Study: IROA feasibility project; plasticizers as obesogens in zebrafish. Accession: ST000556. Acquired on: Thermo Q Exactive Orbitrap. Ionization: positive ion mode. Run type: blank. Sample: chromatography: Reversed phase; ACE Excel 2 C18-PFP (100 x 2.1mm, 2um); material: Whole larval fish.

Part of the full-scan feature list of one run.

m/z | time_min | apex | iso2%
504.674 | 0.68 | 2.6e5 | -
446.714 | 0.68 | 2.5e5 | -
798.507 | 0.68 | 2.3e5 | -
612.605 | 0.68 | 2.0e5 | -
746.540 | 0.68 | 1.7e5 | -
714.564 | 0.68 | 1.6e5 | -
688.577 | 0.68 | 1.6e5 | -
858.459 | 0.68 | 1.5e5 | -
388.757 | 0.68 | 1.5e5 | -
860.454 | 0.68 | 1.4e5 | -
976.375 | 0.68 | 1.4e5 | -
621.609 | 0.68 | 1.3e5 | -
617.594 | 0.68 | 1.3e5 | -
920.415 | 0.68 | 1.3e5 | -
916.417 | 0.68 | 1.2e5 | -
806.495 | 0.68 | 1.0e5 | -
712.565 | 0.68 | 9.9e4 | -
862.455 | 0.68 | 9.7e4 | -
805.511 | 0.68 | 7.9e4 | -
623.606 | 0.68 | 7.7e4 | -
123.971 | 0.68 | 6.8e4 | -
708.549 | 0.68 | 6.4e4 | -
150.013 | 0.68 | 4.8e4 | -
914.418 | 0.68 | 4.7e4 | -
740.545 | 0.69 | 2.8e5 | -
620.589 | 0.69 | 2.8e5 | -
562.635 | 0.69 | 2.7e5 | -
678.546 | 0.69 | 2.1e5 | -
918.419 | 0.69 | 1.3e5 | -
641.562 | 0.69 | 1.3e5 | -
613.578 | 0.69 | 1.3e5 | -
910.382 | 0.69 | 1.2e5 | -
978.373 | 0.69 | 1.1e5 | -
736.508 | 0.69 | 2.9e5 | -
730.519 | 0.69 | 2.2e5 | -
121.974 | 0.69 | 2.0e5 | -
796.461 | 0.69 | 1.8e5 | -
738.500 | 0.69 | 8.5e4 | -
787.454 | 0.69 | 6.5e4 | -
203.222 | 0.69 | 5.7e4 | -
96.922 | 0.69 | 5.5e4 | -
638.542 | 0.69 | 3.3e5 | -
896.359 | 0.69 | 2.8e5 | -
811.420 | 0.69 | 2.7e5 | -
670.519 | 0.69 | 2.5e5 | -
320.770 | 0.69 | 2.5e5 | -
633.551 | 0.69 | 2.0e5 | -
496.642 | 0.69 | 1.9e5 | -
660.529 | 0.69 | 1.8e5 | -
262.811 | 0.69 | 1.4e5 | -
956.317 | 0.70 | 3.2e5 | -
612.557 | 0.70 | 3.1e5 | -
554.601 | 0.70 | 2.4e5 | -
812.419 | 0.70 | 2.3e5 | -
788.426 | 0.70 | 2.2e5 | -
728.475 | 0.70 | 2.1e5 | -
902.357 | 0.70 | 2.1e5 | -
810.424 | 0.70 | 2.0e5 | -
962.303 | 0.70 | 1.4e5 | -
776.453 | 0.70 | 1.1e5 | -
894.365 | 0.70 | 9.0e4 | -
840.403 | 0.70 | 7.7e4 | -
869.377 | 0.70 | 6.7e4 | -
113.107 | 0.70 | 9.5e4 | -
128.032 | 0.70 | 4.9e4 | -
156.076 | 0.70 | 2.2e5 | -
84.064 | 0.70 | 1.1e5 | -
122.081 | 0.71 | 3.5e4 | -
156.026 | 0.71 | 7.7e4 | -
204.135 | 0.71 | 5.2e4 | -
178.008 | 0.72 | 3.6e4 | -
134.045 | 0.72 | 1.6e5 | -
119.089 | 0.72 | 8.2e4 | -
106.086 | 0.73 | 2.9e5 | -
99.055 | 0.73 | 8.9e4 | -
120.066 | 0.73 | 7.5e4 | -
115.075 | 0.73 | 3.7e4 | -
94.005 | 0.73 | 3.6e4 | -
119.081 | 0.74 | 1.9e5 | -
74.060 | 0.74 | 1.5e5 | -
203.052 | 0.74 | 1.4e5 | -
119.089 | 0.74 | 1.0e5 | -
134.966 | 0.74 | 4.9e4 | -
121.072 | 0.75 | 2.3e5 | -
120.077 | 0.75 | 2.9e5 | -
148.061 | 0.75 | 1.3e5 | -
190.848 | 0.75 | 8.9e4 | -
192.845 | 0.75 | 8.3e4 | -
160.929 | 0.75 | 7.2e4 | -
175.912 | 0.75 | 6.6e4 | -
250.804 | 0.75 | 4.5e4 | -
191.926 | 0.75 | 4.1e4 | -
128.932 | 0.75 | 4.0e4 | -
144.915 | 0.75 | 3.7e4 | -
142.918 | 0.76 | 1.1e5 | -
173.916 | 0.76 | 1.1e5 | -
134.886 | 0.76 | 7.9e4 | -
150.900 | 0.76 | 4.0e4 | -
166.943 | 0.76 | 3.9e4 | -
132.984 | 0.76 | 3.8e4 | -
132.889 | 0.76 | 1.3e5 | -
142.948 | 0.76 | 6.5e4 | -
183.945 | 0.76 | 5.1e4 | -
189.959 | 0.77 | 4.7e4 | -
133.927 | 0.77 | 4.3e4 | -
102.091 | 0.77 | 4.2e4 | -
115.037 | 0.77 | 1.7e5 | -
131.930 | 0.77 | 1.5e5 | -
176.103 | 0.77 | 1.4e5 | -
149.940 | 0.77 | 1.2e5 | -
115.957 | 0.77 | 5.4e4 | -
365.106 | 0.77 | 4.5e4 | -
166.053 | 0.77 | 4.4e4 | -
93.055 | 0.77 | 3.8e4 | -
159.076 | 0.77 | 3.6e4 | -
148.096 | 0.78 | 5.8e4 | -
177.007 | 0.78 | 5.7e4 | -
151.937 | 0.78 | 3.5e4 | -
120.966 | 0.79 | 6.1e4 | -
90.091 | 0.79 | 4.3e4 | -
104.070 | 0.80 | 6.5e4 | -
129.155 | 0.80 | 3.6e4 | -
124.037 | 0.80 | 3.6e4 | -
113.032 | 0.80 | 1.6e5 | -
134.118 | 0.80 | 8.8e4 | -
183.972 | 0.80 | 6.2e4 | -
88.039 | 0.80 | 5.2e4 | -
82.026 | 0.81 | 3.3e5 | -
169.977 | 0.81 | 7.2e4 | -
155.977 | 0.81 | 6.1e4 | -
206.988 | 0.81 | 5.7e4 | -
108.536 | 0.81 | 6.0e4 | -
88.076 | 0.82 | 1.5e5 | -
82.537 | 0.82 | 1.1e5 | -
102.034 | 0.83 | 2.7e5 | -
115.086 | 0.83 | 1.6e5 | -
129.066 | 0.83 | 3.5e4 | -
104.107 | 0.83 | 2.5e5 | -
146.117 | 0.83 | 4.4e4 | -
114.055 | 0.83 | 4.1e4 | -
111.055 | 0.83 | 3.7e4 | -
115.050 | 0.83 | 3.6e4 | -
176.972 | 0.84 | 1.9e5 | -
129.027 | 0.84 | 4.7e4 | -
129.102 | 0.84 | 1.8e5 | -
148.096 | 0.84 | 4.7e4 | -
101.034 | 0.84 | 4.0e4 | -
365.106 | 0.85 | 2.4e5 | 4
200.044 | 0.85 | 1.3e5 | -
82.537 | 0.85 | 1.2e5 | -
211.551 | 0.85 | 7.5e4 | -
85.028 | 0.85 | 6.2e4 | -
145.049 | 0.85 | 4.0e4 | -
90.977 | 0.86 | 1.5e5 | -
127.039 | 0.86 | 1.0e5 | -
360.148 | 0.86 | 8.2e4 | -
199.987 | 0.86 | 7.2e4 | -
127.967 | 0.87 | 3.9e4 | -
112.062 | 0.88 | 1.2e5 | -
166.107 | 0.88 | 6.2e4 | -
97.534 | 0.88 | 3.6e4 | -
93.074 | 0.89 | 4.0e4 | -
136.093 | 0.89 | 2.2e5 | -
157.077 | 0.89 | 2.2e5 | -
106.086 | 0.89 | 1.5e5 | -
132.077 | 0.89 | 1.4e5 | -
160.133 | 0.89 | 1.2e5 | -
79.520 | 0.89 | 7.0e4 | -
139.067 | 0.89 | 6.2e4 | -
173.051 | 0.90 | 7.0e4 | -
142.123 | 0.90 | 4.5e4 | -
97.534 | 0.90 | 4.0e4 | -
90.976 | 0.91 | 1.4e5 | -
82.537 | 0.91 | 1.4e5 | -
172.977 | 0.91 | 5.6e4 | -
148.039 | 0.91 | 5.1e4 | -
76.076 | 0.91 | 3.6e4 | -
117.085 | 0.92 | 2.8e5 | -
90.092 | 0.92 | 1.9e5 | -
88.076 | 0.92 | 1.3e5 | -
185.023 | 0.92 | 3.8e4 | -
187.058 | 0.92 | 3.6e4 | -
102.535 | 0.92 | 3.5e4 | -
136.048 | 0.93 | 7.4e4 | -
133.072 | 0.94 | 6.0e4 | -
127.072 | 0.94 | 1.6e5 | -
128.950 | 0.94 | 8.1e4 | -
162.112 | 0.94 | 3.7e4 | -
162.007 | 0.94 | 1.3e5 | -
90.977 | 0.95 | 1.4e5 | -
82.537 | 0.96 | 1.2e5 | -
140.043 | 0.96 | 4.0e4 | -
193.988 | 0.98 | 8.1e4 | -
203.052 | 0.98 | 1.6e5 | -
144.102 | 1.01 | 7.4e4 | -
159.037 | 1.01 | 4.8e4 | -
126.027 | 1.02 | 9.0e4 | -
104.045 | 1.02 | 4.6e4 | -
102.518 | 1.03 | 5.0e4 | -
88.076 | 1.04 | 1.2e5 | -
80.948 | 1.04 | 4.6e4 | -
82.537 | 1.07 | 1.2e5 | -
185.065 | 1.07 | 9.1e4 | -
173.164 | 1.08 | 1.8e5 | -
80.050 | 1.08 | 9.7e4 | -
85.076 | 1.09 | 1.3e5 | -
170.973 | 1.10 | 3.7e4 | -
80.948 | 1.10 | 4.3e4 | -
72.081 | 1.11 | 4.4e4 | -
123.103 | 1.11 | 3.6e4 | -
74.096 | 1.13 | 3.1e5 | -
88.076 | 1.13 | 1.3e5 | -
101.003 | 1.15 | 1.8e5 | -
176.128 | 1.15 | 9.8e4 | -
82.537 | 1.15 | 1.2e5 | -
123.103 | 1.16 | 6.2e4 | -
121.096 | 1.16 | 1.0e5 | -
80.948 | 1.16 | 3.9e4 | -
100.039 | 1.17 | 9.9e4 | -
135.003 | 1.17 | 7.7e4 | -
146.997 | 1.17 | 5.0e4 | -
190.963 | 1.17 | 4.6e4 | -
188.022 | 1.18 | 1.4e5 | -
170.012 | 1.18 | 1.1e5 | -
115.530 | 1.18 | 4.6e4 | -
106.023 | 1.18 | 8.4e4 | -
152.002 | 1.18 | 6.0e4 | -
94.515 | 1.19 | 5.3e4 | -
112.526 | 1.19 | 5.3e4 | -
165.007 | 1.19 | 4.5e4 | -
128.023 | 1.19 | 4.1e4 | -
110.975 | 1.19 | 4.0e4 | -
174.991 | 1.19 | 2.6e5 | -
193.002 | 1.19 | 2.0e5 | -
119.018 | 1.19 | 6.3e4 | -
128.986 | 1.19 | 5.2e4 | -
216.018 | 1.19 | 4.2e4 | -
88.076 | 1.20 | 1.3e5 | -
115.039 | 1.22 | 4.6e4 | -
80.948 | 1.22 | 4.0e4 | -
145.035 | 1.23 | 1.2e5 | -
148.018 | 1.24 | 8.6e4 | -
90.055 | 1.25 | 2.7e5 | -
120.024 | 1.25 | 1.8e5 | -
131.081 | 1.25 | 4.7e4 | -
152.947 | 1.25 | 4.0e4 | -
80.948 | 1.26 | 3.9e4 | -
98.512 | 1.27 | 1.4e5 | -
161.003 | 1.27 | 3.7e4 | -
82.537 | 1.28 | 1.8e5 | -
176.013 | 1.29 | 3.8e4 | -
227.086 | 1.30 | 1.1e5 | -
102.535 | 1.31 | 4.6e4 | -
76.039 | 1.32 | 6.8e4 | -
162.076 | 1.32 | 4.8e4 | -
90.977 | 1.32 | 1.5e5 | -
223.987 | 1.33 | 5.2e4 | -
143.039 | 1.33 | 5.7e4 | -
81.014 | 1.34 | 4.8e4 | -
88.076 | 1.37 | 1.3e5 | -
90.020 | 1.37 | 6.6e4 | -
80.948 | 1.38 | 3.8e4 | -
88.076 | 1.41 | 1.2e5 | -
80.948 | 1.43 | 3.6e4 | -
107.070 | 1.44 | 4.8e4 | -
124.097 | 1.44 | 3.6e4 | -
88.076 | 1.48 | 1.2e5 | -
88.076 | 1.53 | 1.2e5 | -
80.948 | 1.57 | 3.5e4 | -
82.537 | 1.60 | 9.8e4 | -
113.057 | 1.61 | 3.9e4 | -
103.539 | 1.62 | 5.6e4 | -
175.027 | 1.62 | 4.4e4 | -
115.047 | 1.62 | 1.0e5 | -
82.537 | 1.62 | 8.6e4 | -
106.041 | 1.63 | 5.0e4 | -
97.991 | 1.63 | 4.6e4 | -
115.039 | 1.63 | 3.3e5 | 4
129.055 | 1.63 | 1.5e5 | -
114.531 | 1.63 | 6.9e4 | -
169.047 | 1.63 | 5.8e4 | -
197.011 | 1.64 | 5.8e4 | -
113.986 | 1.64 | 4.3e4 | -
83.022 | 1.65 | 3.3e5 | -
82.537 | 1.65 | 1.1e5 | -
125.032 | 1.67 | 1.8e5 | -
103.050 | 1.67 | 1.5e5 | -
109.526 | 1.67 | 4.0e4 | -
100.529 | 1.67 | 3.8e4 | -
88.076 | 1.69 | 1.3e5 | -
405.085 | 1.70 | 4.3e4 | -
89.071 | 1.71 | 6.3e4 | -
156.042 | 1.74 | 2.1e5 | -
155.031 | 1.74 | 6.9e4 | -
97.534 | 1.74 | 3.5e4 | -
152.031 | 1.75 | 8.8e4 | -
134.534 | 1.75 | 6.7e4 | -
124.526 | 1.75 | 4.8e4 | -
115.520 | 1.75 | 4.6e4 | -
143.539 | 1.75 | 3.9e4 | -
109.028 | 1.75 | 3.6e4 | -
84.044 | 1.75 | 4.1e4 | -
80.948 | 1.77 | 3.8e4 | -
89.060 | 1.79 | 3.7e4 | -
169.047 | 1.79 | 8.4e4 | -
88.076 | 1.80 | 1.2e5 | -
102.535 | 1.80 | 3.7e4 | -
147.065 | 1.80 | 4.7e4 | -
129.055 | 1.81 | 5.3e4 | -
149.024 | 1.82 | 9.7e4 | -
128.009 | 1.82 | 7.9e4 | -
255.011 | 1.83 | 1.4e5 | -
243.018 | 1.83 | 1.2e5 | -
278.027 | 1.83 | 8.6e4 | -
159.524 | 1.83 | 6.1e4 | -
237.000 | 1.83 | 6.1e4 | -
156.509 | 1.83 | 5.2e4 | -
171.007 | 1.83 | 4.7e4 | -
154.050 | 1.83 | 4.6e4 | -
336.025 | 1.83 | 3.9e4 | -
194.524 | 1.83 | 9.8e4 | -
146.020 | 1.83 | 8.7e4 | -
180.040 | 1.83 | 7.2e4 | -
136.039 | 1.83 | 6.6e4 | -
297.002 | 1.83 | 4.4e4 | -
293.999 | 1.83 | 3.3e5 | 10
116.024 | 1.83 | 3.2e5 | -
169.036 | 1.83 | 3.0e5 | -
419.083 | 1.83 | 2.8e5 | -
244.112 | 1.83 | 2.2e5 | -
435.047 | 1.83 | 1.9e5 | -
133.032 | 1.83 | 1.7e5 | -
215.078 | 1.83 | 1.3e5 | -
247.998 | 1.83 | 1.0e5 | -
126.514 | 1.83 | 9.5e4 | -
176.998 | 1.83 | 8.3e4 | -
151.042 | 1.83 | 8.2e4 | -
451.022 | 1.83 | 7.9e4 | -
140.534 | 1.83 | 6.6e4 | -
633.093 | 1.83 | 6.3e4 | -
158.030 | 1.83 | 6.1e4 | -
210.039 | 1.83 | 5.8e4 | -
269.017 | 1.83 | 5.1e4 | -
421.059 | 1.83 | 3.8e4 | -
183.048 | 1.83 | 3.8e4 | -
237.010 | 1.84 | 2.0e5 | -
226.014 | 1.84 | 1.1e5 | -
72.007 | 1.84 | 1.1e5 | -
137.015 | 1.84 | 9.2e4 | -
217.526 | 1.84 | 8.8e4 | -
157.027 | 1.84 | 8.3e4 | -
232.076 | 1.84 | 6.3e4 | -
297.032 | 1.84 | 6.0e4 | -
450.011 | 1.84 | 5.2e4 | -
116.013 | 1.84 | 5.0e4 | -
198.051 | 1.84 | 4.7e4 | -
259.086 | 1.84 | 4.3e4 | -
147.504 | 1.84 | 3.7e4 | -
261.029 | 1.84 | 3.6e4 | -
160.532 | 1.84 | 4.7e4 | -
297.971 | 1.85 | 7.8e4 | -
128.107 | 1.85 | 6.1e4 | -
149.539 | 1.85 | 3.9e4 | -
119.090 | 1.86 | 1.2e5 | -
190.499 | 1.86 | 4.0e4 | -
174.027 | 1.86 | 3.5e4 | -
90.020 | 1.89 | 4.9e4 | -
244.129 | 1.92 | 9.9e4 | -
262.139 | 1.92 | 3.6e4 | -
236.110 | 1.92 | 4.5e4 | -
88.076 | 1.99 | 1.2e5 | -
93.037 | 2.01 | 3.6e4 | -
75.026 | 2.02 | 4.1e4 | -
117.055 | 2.06 | 1.1e5 | -
87.044 | 2.06 | 5.2e4 | -
90.977 | 2.09 | 1.5e5 | -
216.922 | 2.14 | 3.5e4 | -
126.027 | 2.17 | 5.0e4 | -
148.018 | 2.20 | 8.2e4 | -
232.128 | 2.22 | 1.5e5 | -
119.524 | 2.23 | 2.8e5 | -
131.032 | 2.23 | 1.6e5 | -
145.029 | 2.23 | 1.4e5 | -
122.027 | 2.23 | 1.2e5 | -
110.519 | 2.23 | 1.1e5 | -
101.023 | 2.23 | 9.9e4 | -
224.110 | 2.23 | 7.9e4 | -
123.047 | 2.23 | 5.6e4 | -
179.004 | 2.23 | 5.5e4 | -
104.034 | 2.23 | 4.3e4 | -
84.081 | 2.27 | 6.8e4 | -
88.076 | 2.28 | 1.2e5 | -
124.037 | 2.28 | 3.6e4 | -
111.044 | 2.30 | 6.3e4 | -
142.962 | 2.31 | 4.6e4 | -
90.977 | 2.38 | 1.6e5 | -
244.129 | 2.40 | 4.4e4 | -
90.977 | 2.41 | 1.4e5 | -
129.020 | 2.46 | 5.0e4 | -
91.524 | 2.46 | 4.4e4 | -
